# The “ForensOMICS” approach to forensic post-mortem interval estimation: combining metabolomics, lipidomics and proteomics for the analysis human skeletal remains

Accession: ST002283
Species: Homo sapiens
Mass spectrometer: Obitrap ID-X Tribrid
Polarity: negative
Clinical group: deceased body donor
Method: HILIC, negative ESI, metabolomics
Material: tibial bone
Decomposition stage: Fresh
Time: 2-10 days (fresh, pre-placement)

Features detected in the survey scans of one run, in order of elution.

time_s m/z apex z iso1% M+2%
592 822.574 1.5e5 1 57 -
592 861.703 4.4e5 1 49 14
592 646.611 2.1e5 1 54 -
595 650.607 2.6e6 1 46 12
595 718.633 2.9e5 1 51 13
595 666.602 2.4e7 1 47 11
595 656.574 3.6e6 1 47 36
595 905.705 1.0e6 1 64 21
595 734.589 1.0e6 1 44 13
595 1035.804 7.6e5 1 62 23
595 1009.788 7.1e5 1 59 27
595 780.578 4.6e5 1 66 21
595 620.594 1.9e5 1 46 -
595 705.612 1.7e5 1 58 -
595 896.680 1.6e5 - - -
597 873.703 2.6e5 1 61 23
597 895.677 2.3e5 - - -
599 924.698 1.5e5 - - -
601 921.695 7.3e5 1 65 44
602 931.721 5.2e6 1 61 25
602 957.736 8.5e6 1 63 24
602 763.574 1.9e6 1 57 24
602 947.708 9.6e5 1 76 50
602 706.633 8.9e5 1 47 12
602 405.266 7.5e5 1 24 3
602 1019.809 6.2e5 1 66 21
602 993.793 4.9e5 1 62 23
602 974.727 2.4e5 - - -
603 981.736 3.1e5 1 79 -
605 695.636 4.7e5 1 27 5
606 668.618 8.8e5 1 43 11
609 712.643 3.2e5 1 49 14
610 941.741 2.1e5 1 60 19
612 664.623 5.2e5 1 51 10
612 710.628 3.1e5 1 48 -
612 680.617 8.5e6 1 47 13
612 670.589 1.6e6 1 46 38
612 697.607 5.0e5 1 46 11
612 748.604 3.8e5 1 50 10
612 945.736 2.7e5 1 50 -
612 794.595 1.8e5 - - -
613 887.719 1.7e5 1 59 18
615 755.460 1.8e5 - - -
619 676.623 1.9e5 1 45 -
623 923.708 8.2e5 1 57 44
624 682.633 2.8e5 1 52 13
624 937.626 1.6e5 - - -
624 791.605 1.6e5 - - -
624 912.603 1.6e5 - - -
624 933.737 5.5e6 1 61 22
624 805.621 2.2e6 1 64 29
624 907.721 5.9e5 1 60 19
624 880.662 2.4e5 - - -
624 954.650 2.0e5 - - -
625 720.649 8.4e5 1 51 14
625 949.724 9.8e5 1 74 52
625 652.623 1.8e5 1 48 -
625 833.652 1.7e5 - - -
626 959.752 9.2e6 1 63 23
626 983.751 3.9e5 1 69 -
626 976.743 2.4e5 - - -
627 985.765 3.5e5 1 60 -
628 678.639 3.1e6 1 49 11
628 694.633 4.3e7 1 48 12
628 684.605 3.2e6 1 48 37
628 762.620 1.2e6 1 42 12
628 711.623 1.0e6 1 50 13
628 808.614 4.8e5 1 67 18
628 648.626 2.6e5 1 49 18
628 733.644 2.5e5 1 44 11
628 824.591 2.0e5 1 47 17
630 835.613 7.8e5 - - -
633 943.757 2.6e5 1 55 20
637 947.752 1.5e5 1 73 -
640 696.649 6.2e5 1 45 13
641 836.615 5.1e5 1 52 -
641 926.727 2.0e5 1 73 37
642 935.751 7.8e5 1 60 19
644 708.649 9.6e5 1 48 14
644 698.620 2.8e5 1 49 38
644 925.723 2.7e5 - - -
647 953.740 2.4e5 - - -
649 952.742 3.5e5 - - -
650 961.767 1.6e6 1 66 24
650 987.783 3.3e5 1 64 -
651 978.758 1.7e5 1 62 27
652 951.739 4.7e5 - - -
653 753.545 3.0e5 1 57 -
656 680.654 1.8e5 1 47 -
659 722.664 5.7e5 1 51 14
659 712.636 2.2e5 1 53 45
660 831.561 2.0e5 - - -
660 755.544 1.6e5 - - -
666 576.861 1.8e5 - - -
671 846.752 1.8e5 1 51 19
677 868.633 1.6e5 - - -
678 873.607 2.6e5 - - -
682 795.592 5.1e5 1 64 58
682 867.631 2.4e5 - - -
682 481.329 2.2e5 - - -
